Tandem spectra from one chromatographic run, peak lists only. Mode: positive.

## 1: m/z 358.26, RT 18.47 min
276.11=2
277.07=20
295.06=100
312.95=18
340.21=3

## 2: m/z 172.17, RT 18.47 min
59.99=1
88.98=3
90.02=2
115.99=15
126.01=3
130.09=35
130.88=2
144.11=1
153.99=1
155.16=1
172.09=100

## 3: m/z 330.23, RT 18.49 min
151.23=3
177.06=3
185.07=4
189.20=3
191.07=2
203.08=7
206.83=3
215.12=7
228.99=3
235.11=3
239.24=3
249.10=7
253.91=3
261.03=2
271.12=68
274.88=3
277.12=3
279.23=4
281.19=5
284.88=4
286.23=3
295.32=7
299.12=7
311.30=4
313.20=100
314.00=27
318.81=4
322.12=7

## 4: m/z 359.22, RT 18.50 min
133.09=5
145.09=4
178.94=5
181.07=1
189.03=3
197.12=7
232.83=1
276.14=6
277.12=9
278.22=19
294.29=2
295.00=74
295.96=100
305.10=2
312.83=24
313.93=22
323.07=5
331.17=1
341.22=95
342.39=1
352.29=1
359.27=2

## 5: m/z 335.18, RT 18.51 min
148.98=21
150.03=20
169.37=9
198.08=13
219.07=12
222.02=17
248.88=14
258.78=10
261.34=10
272.16=14
272.85=19
277.09=13
278.27=33
279.20=8
282.24=10
289.97=34
292.20=11
293.26=48
294.88=9
299.09=11
305.45=9
306.43=13
317.19=65
318.08=100
318.61=12
319.40=11
320.44=10
335.23=15

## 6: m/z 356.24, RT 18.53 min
171.12=1
179.07=1
193.22=2
198.09=4
199.21=1
251.37=1
255.17=2
257.30=2
258.87=1
263.22=1
275.20=3
277.36=4
278.95=1
283.24=3
293.09=1
295.02=100
295.69=2
299.30=2
300.12=1
311.32=2
312.92=61
314.16=1
315.04=4
320.92=4
328.36=1
337.22=3
338.23=3
338.98=12

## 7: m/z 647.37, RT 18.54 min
289.22=3
335.21=100
424.84=11
428.37=4
468.17=7
489.17=11
509.17=12
510.20=5
600.72=4
629.36=65

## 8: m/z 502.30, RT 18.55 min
157.36=2
212.84=4
231.15=3
291.35=4
305.33=2
313.39=4
323.17=23
345.49=4
362.36=4
379.32=4
384.82=3
389.80=1
423.05=4
431.13=1
434.22=1
435.25=2
441.20=2
442.23=3
463.53=1
466.37=3
467.29=100
483.66=2
484.40=3
485.03=11

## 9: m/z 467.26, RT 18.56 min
143.07=12
147.04=12
157.15=12
168.99=20
170.96=25
181.05=8
185.08=17
187.10=14
211.19=18
213.17=62
215.26=17
223.33=14
229.27=10
231.27=27
253.23=14
255.08=13
259.09=11
261.33=12
267.26=11
305.24=100
320.95=9
339.19=11
349.21=10
357.03=9
375.26=11
413.34=16
431.17=19
449.18=61

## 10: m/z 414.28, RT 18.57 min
130.84=2
134.88=3
157.12=3
190.11=3
207.09=19
209.05=2
227.20=2
263.20=5
269.00=2
273.34=4
301.21=7
312.91=100
313.52=3
329.17=4
343.25=2
351.08=8
353.96=3
360.17=3
369.01=11
369.57=4
372.50=4
378.01=6
379.16=7
382.84=5
395.74=4
397.07=12
398.19=2
404.75=29

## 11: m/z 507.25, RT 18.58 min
184.88=16
203.02=100
203.98=14
258.94=54
260.13=3
271.02=3
283.25=2
303.11=4
327.22=8
331.36=4
345.27=37
346.36=22
387.44=5
425.21=2
427.48=5
435.61=2
446.98=20
449.53=2
451.14=3
478.93=6
488.62=20
489.29=56
490.12=11

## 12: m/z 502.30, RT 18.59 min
214.35=2
230.97=7
304.21=1
305.26=1
306.25=3
316.98=2
322.12=1
323.12=5
324.16=32
384.95=1
403.20=3
405.03=1
407.09=3
439.20=3
443.19=2
457.18=4
461.73=1
466.37=1
467.08=5
468.16=100
484.82=2
485.44=22
486.07=15

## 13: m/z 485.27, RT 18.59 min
149.03=11
169.01=8
222.98=5
230.88=4
294.83=9
306.86=5
323.30=43
333.07=6
335.09=8
357.33=8
372.50=4
379.42=6
389.24=13
390.55=4
393.13=9
403.87=5
407.41=17
413.17=7
422.84=4
438.87=11
449.22=15
450.03=12
453.24=8
453.97=7
467.02=100
467.53=25
468.10=18
485.39=11

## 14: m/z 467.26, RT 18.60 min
144.92=14
149.00=8
157.15=13
159.08=12
169.09=8
171.18=27
173.12=9
185.04=13
195.00=11
211.05=15
213.10=60
214.14=10
215.06=11
223.09=10
227.10=8
229.10=10
231.11=21
237.16=8
255.14=14
303.21=10
305.19=100
306.15=22
321.18=14
339.18=15
413.26=17
431.15=22
449.21=44
450.27=17

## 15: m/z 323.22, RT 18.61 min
99.08=2
119.05=3
120.93=3
131.06=2
133.04=20
135.06=8
144.86=2
147.00=13
149.07=2
151.16=2
157.10=1
171.17=6
173.21=2
175.08=2
185.00=1
189.04=7
203.21=13
213.06=52
215.11=4
223.04=2
231.12=100
233.07=2
238.87=1
249.14=8
263.19=2
280.92=2
305.20=52
323.26=2

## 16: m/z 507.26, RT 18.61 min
185.06=34
186.04=2
203.03=64
204.15=38
258.99=100
260.10=22
261.12=4
264.62=6
277.20=4
288.12=3
324.32=8
327.20=3
345.09=89
346.18=56
347.46=2
385.42=6
386.86=3
428.09=13
440.37=4
444.07=7
450.10=7
454.13=12
467.20=2
478.95=4
489.13=4
490.06=28
491.32=6
507.49=30

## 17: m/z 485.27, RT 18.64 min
149.28=3
159.42=3
214.12=5
267.44=13
291.32=10
298.33=16
322.04=8
323.50=10
324.46=3
328.08=5
339.08=3
376.03=4
390.47=7
394.03=8
396.26=5
407.16=6
423.45=7
432.30=12
436.17=5
442.42=5
443.12=4
448.96=7
450.36=4
450.99=4
459.16=3
467.23=11
468.23=100
476.67=11

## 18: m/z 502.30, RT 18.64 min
147.14=2
159.03=1
231.18=4
233.25=3
262.09=100
262.64=10
263.23=1
275.14=4
282.99=2
286.96=3
293.02=3
305.17=8
307.05=1
323.17=3
324.11=3
325.14=6
347.19=1
377.19=1
380.61=2
414.88=1
421.70=1
423.20=12
423.83=4
467.21=1
468.76=2
469.30=17
486.11=2
486.90=6

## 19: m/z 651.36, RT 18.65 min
207.17=4
327.14=11
348.33=39
368.95=85
397.08=23
399.06=31
471.17=51
489.11=20
525.50=28
570.41=20
615.32=99
616.35=100
633.27=64

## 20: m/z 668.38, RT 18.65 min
208.94=2
246.96=2
308.68=5
309.36=16
327.05=39
355.04=2
361.31=6
368.21=2
452.99=3
471.31=100
473.25=2
488.71=13
492.20=2
494.20=1
514.39=3
526.15=3
532.28=1
545.15=6
569.36=1
586.41=7
621.92=3
632.91=9
633.50=8
649.39=4
650.60=50

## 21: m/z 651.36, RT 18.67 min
245.31=51
281.50=5
353.92=60
463.39=59
479.14=19
516.88=12
557.33=8
572.04=90
613.80=20
616.11=36
617.01=59
634.01=83
634.53=98
651.53=100

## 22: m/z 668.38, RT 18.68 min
235.20=12
236.17=3
309.21=8
310.51=25
327.07=55
327.91=43
328.53=11
345.04=5
347.20=3
348.11=4
428.23=10
471.20=49
472.22=100
488.78=9
489.96=40
506.79=6
514.25=9
523.34=6
563.17=4
573.62=4
589.19=18
622.81=11
625.12=6
634.02=63
651.23=41
651.92=65

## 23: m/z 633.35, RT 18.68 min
217.13=11
227.23=7
235.19=9
277.14=10
279.16=5
289.42=7
301.22=6
309.18=47
315.41=5
319.26=8
325.21=19
327.33=6
331.14=6
337.19=10
339.33=6
343.19=13
351.24=13
361.17=16
379.28=5
393.22=17
399.27=15
405.32=6
417.20=43
435.30=42
453.27=100
471.31=24
614.84=5
615.41=6

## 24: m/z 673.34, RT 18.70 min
347.08=1
348.16=1
365.13=3
366.13=2
421.92=1
511.29=30
512.37=100
513.26=20

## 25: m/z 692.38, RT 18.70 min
203.20=5
216.24=5
241.30=5
259.31=20
323.75=7
332.80=5
333.53=4
351.17=27
445.23=8
477.20=5
495.27=100
507.32=5
512.60=49
550.84=6
575.09=6
603.08=12
605.13=2
645.45=4
656.12=11
657.20=57
662.22=3
664.55=12
665.39=19
674.29=66
674.88=53

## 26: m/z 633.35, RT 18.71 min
213.12=6
242.39=6
246.37=7
277.49=6
289.28=7
302.22=8
309.12=21
310.34=24
315.30=15
325.17=9
326.17=12
338.15=10
343.27=8
344.33=8
380.63=8
394.39=18
399.16=6
400.22=7
405.99=7
417.39=39
418.36=32
435.33=31
436.29=46
453.27=45
454.21=100
471.24=13
472.25=11
616.14=17

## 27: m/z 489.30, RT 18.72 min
217.10=5
235.12=10
235.62=4
243.24=3
319.06=4
328.71=3
345.23=9
371.10=14
372.31=4
375.10=5
391.24=8
397.40=7
410.16=4
415.25=4
425.15=3
426.43=5
429.23=41
430.25=7
433.38=4
435.30=4
443.31=10
448.79=3
454.43=4
468.40=7
470.29=3
471.17=62
471.91=3
489.38=100

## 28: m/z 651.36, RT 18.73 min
237.30=18
380.38=4
413.00=24
436.57=45
473.44=6
483.17=9
490.66=18
522.91=46
531.87=11
537.03=8
560.85=14
580.03=3
617.92=9
634.84=100
636.07=52

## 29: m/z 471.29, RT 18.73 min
151.13=4
170.94=4
175.16=4
183.09=5
215.34=4
217.14=19
227.25=4
233.23=4
235.09=14
241.14=4
251.14=5
265.12=5
289.28=8
297.19=4
307.04=4
309.23=100
325.32=20
343.27=21
345.48=4
351.26=6
361.36=8
375.24=5
379.22=12
393.37=5
399.24=6
417.25=33
435.23=31
453.18=51

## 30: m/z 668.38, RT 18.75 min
226.99=5
227.98=9
264.30=12
321.08=4
328.12=4
329.11=7
335.99=11
345.17=54
345.81=7
412.95=1
418.68=4
472.07=9
473.17=30
491.13=7
506.75=12
508.26=6
560.81=5
571.40=5
589.21=100
589.94=7
593.08=6
602.75=4
611.84=9
634.41=15
635.36=16
652.15=11
652.75=36
653.60=5

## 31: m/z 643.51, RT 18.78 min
317.12=6
397.25=8
423.19=4
441.19=20
445.38=7
496.42=2
523.09=10
543.03=6
571.55=5
583.25=2
587.46=9
589.46=76
597.33=13
606.68=46
607.34=100
624.45=3
625.25=57
626.16=37

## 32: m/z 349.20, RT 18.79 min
143.15=4
153.13=5
165.15=4
186.84=4
205.13=19
223.15=4
227.14=8
237.91=3
238.91=6
239.50=3
249.31=6
259.31=3
263.18=3
267.24=4
277.12=4
284.89=3
289.33=5
295.14=6
299.10=19
304.01=9
305.45=3
311.33=3
313.07=78
319.75=6
321.06=4
331.09=100
340.30=8
349.22=12

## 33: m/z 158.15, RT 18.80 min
56.99=3
75.94=3
83.90=1
99.81=1
101.97=47
106.86=6
113.93=1
116.09=2
116.88=25
125.98=1
129.98=1
137.51=5
139.89=1
141.13=1
146.09=3
146.83=1
158.07=100

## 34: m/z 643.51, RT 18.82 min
336.11=4
393.48=3
408.94=4
432.70=5
469.03=4
516.58=1
539.03=6
568.79=4
571.83=38
581.94=3
585.22=4
586.74=9
590.25=33
598.94=15
601.83=12
608.10=42
611.36=12
626.43=100

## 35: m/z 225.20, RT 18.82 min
82.88=4
97.27=4
99.91=100
105.07=5
126.05=3
139.92=1
141.08=3
143.12=9
146.99=3
149.16=4
151.24=2
164.75=5
165.86=4
167.17=4
169.12=3
170.09=4
175.17=2
183.08=4
183.96=16
189.14=3
192.99=3
197.08=3
201.93=4
204.67=3
207.11=27
212.99=2
217.27=3
225.26=29

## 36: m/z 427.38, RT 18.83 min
129.08=43
149.17=6
191.03=4
217.09=4
226.31=11
237.01=6
268.33=21
269.09=100
287.12=59
295.21=3
301.15=7
315.16=7
316.12=3
323.24=13
340.77=6
341.34=7
341.99=5
363.13=9
365.20=6
371.20=4
381.24=9
386.90=4
391.38=4
395.12=4
397.09=5
403.55=5
409.19=19
418.68=11

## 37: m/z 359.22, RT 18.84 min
109.07=66
119.26=8
127.14=7
127.86=6
133.22=9
140.97=6
143.04=8
145.17=6
161.10=24
170.92=9
174.20=6
175.11=6
179.16=13
187.18=15
189.01=55
191.12=6
197.15=6
204.97=8
242.98=8
247.20=8
249.33=8
284.98=6
323.23=14
326.95=7
341.26=100
350.26=6
350.83=7
359.48=7

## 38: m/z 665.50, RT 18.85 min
360.93=10
407.00=9
415.63=15
433.25=10
463.64=13
465.25=86
466.69=8
473.41=8
491.55=17
508.61=4
509.41=24
514.20=5
523.31=7
533.15=8
553.39=45
571.62=7
586.58=9
589.24=10
596.99=10
607.20=6
609.36=4
617.12=16
626.72=19
630.13=4
632.82=12
647.00=7
648.07=11
665.45=100

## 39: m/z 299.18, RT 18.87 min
115.18=3
120.88=5
181.06=8
185.08=5
187.40=3
199.06=6
200.89=3
211.08=3
215.00=9
221.13=3
239.04=9
250.77=3
252.86=5
253.47=7
255.29=2
256.95=13
258.04=5
261.02=6
263.08=21
271.18=4
272.09=11
277.82=5
279.03=3
280.34=6
281.10=100
282.02=7
284.06=4
299.19=96

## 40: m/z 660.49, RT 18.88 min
233.13=19
277.24=24
290.80=8
301.06=19
340.44=4
366.86=4
421.12=6
450.86=5
451.62=6
465.11=2
490.32=10
499.44=36
508.76=7
544.62=6
554.24=5
577.84=14
582.49=4
585.12=3
589.62=7
600.78=4
601.88=2
614.67=7
616.66=11
624.14=2
624.83=17
642.46=18
643.19=100
651.41=19

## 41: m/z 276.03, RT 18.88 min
88.87=5
129.13=4
163.13=5
176.88=14
182.01=6
183.25=5
187.23=12
191.37=4
192.17=15
193.15=8
197.15=8
204.31=5
211.81=7
215.24=29
220.30=9
230.35=13
231.19=16
233.83=6
234.88=100
239.31=6
243.08=37
244.00=13
246.50=6
248.26=5
255.54=7
257.57=32
258.38=34
276.19=76

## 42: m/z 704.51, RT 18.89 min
200.04=10
212.88=8
235.12=7
359.25=20
393.16=19
397.12=16
418.78=8
431.66=41
450.86=9
507.20=9
518.50=16
543.42=35
573.34=10
578.53=5
580.93=19
629.26=16
643.29=9
668.68=13
669.47=6
686.13=28
687.09=100
687.65=19

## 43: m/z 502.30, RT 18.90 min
145.10=4
164.33=10
203.11=10
213.35=16
215.36=12
231.18=60
263.34=4
277.91=6
287.28=3
303.27=13
305.15=39
311.49=8
315.22=5
319.01=7
323.12=100
329.18=5
333.26=4
357.40=11
375.33=3
378.04=3
403.96=7
421.27=4
456.87=3
464.44=4
467.32=58
483.96=4
484.50=25
485.13=20

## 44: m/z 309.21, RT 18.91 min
109.03=1
121.13=3
123.10=4
137.10=2
138.99=1
147.08=6
149.84=1
157.01=1
179.16=3
186.15=1
218.58=1
228.07=1
234.99=2
251.20=1
255.13=3
263.04=4
273.29=10
281.09=3
290.40=2
291.11=100
292.21=9
309.25=91

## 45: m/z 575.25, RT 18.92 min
171.08=8
173.09=4
181.18=6
183.11=9
215.03=11
238.98=25
257.23=33
274.83=4
293.13=3
331.09=31
349.20=42
355.16=4
362.16=7
385.12=5
391.62=3
395.17=17
421.86=3
436.62=4
465.22=7
476.00=5
507.11=5
511.16=14
518.95=3
527.13=8
529.12=3
538.19=2
539.43=35
557.17=100

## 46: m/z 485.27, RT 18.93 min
258.00=3
274.20=15
292.45=10
303.34=18
323.21=62
341.29=6
347.14=48
355.28=9
371.20=9
375.40=29
377.11=6
387.30=8
389.41=32
393.03=12
406.54=17
407.22=28
409.10=24
426.94=29
431.02=27
439.13=57
441.37=21
443.91=21
449.09=31
458.16=41
466.68=28
467.31=100
468.20=6
485.39=20

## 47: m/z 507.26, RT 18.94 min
169.33=11
170.13=7
184.98=17
203.13=20
259.21=8
261.04=6
299.87=10
345.23=100
359.03=5
369.21=7
387.11=6
396.34=8
399.31=4
413.12=24
418.80=13
424.94=10
427.34=8
432.43=48
439.28=6
451.25=11
461.17=19
462.36=7
465.56=16
471.09=32
480.50=10
489.29=19
490.18=17
507.41=19

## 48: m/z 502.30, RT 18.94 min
147.19=9
149.86=6
151.16=4
168.92=8
213.34=8
214.02=12
231.13=17
232.15=20
271.53=4
305.23=8
306.04=24
317.92=3
323.26=43
324.24=100
367.45=4
376.42=5
394.40=6
409.33=10
439.08=5
443.16=6
457.17=8
458.01=5
464.95=3
467.31=12
468.28=57
485.43=91
486.05=13
494.87=11

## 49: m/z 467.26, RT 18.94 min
132.98=14
153.14=13
171.07=69
173.03=12
177.15=12
178.98=18
183.13=43
184.84=19
195.27=17
199.15=13
209.20=16
213.21=37
219.06=13
231.14=41
237.08=29
289.26=22
295.13=11
305.26=100
307.19=36
331.48=10
347.10=11
361.00=11
375.28=15
377.37=15
411.27=13
424.17=20
431.21=27
449.30=87

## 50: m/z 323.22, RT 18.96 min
99.06=3
105.03=2
119.12=4
120.99=1
131.11=2
133.07=17
135.08=3
145.12=3
147.17=4
149.01=3
155.05=1
173.26=1
185.10=2
189.15=4
203.25=12
213.13=30
215.40=2
216.97=1
231.17=100
249.14=7
259.09=1
268.09=2
269.46=2
281.97=1
287.12=2
290.78=1
305.25=23
323.31=4

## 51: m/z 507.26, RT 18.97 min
202.65=31
229.46=8
249.42=19
259.29=21
261.18=48
274.92=3
290.25=3
346.22=100
366.79=25
367.42=5
393.78=9
409.20=10
416.40=23
426.46=9
432.85=46
444.81=45
446.08=6
462.27=63
483.92=3
490.20=8
493.40=51
496.86=13
498.83=3

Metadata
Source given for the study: sea water
MS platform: TSQ Vantage (Thermo Scientific)
Setting: coastal bay, surface water
Method: reverse phase LC, TSQ Vantage SRM, ESI
Material: surface seawater
Study: MetaboLights MTBLS293 - GNPS Metabolites from surface seawater collected in Narragansett Bay
Tags: sea water
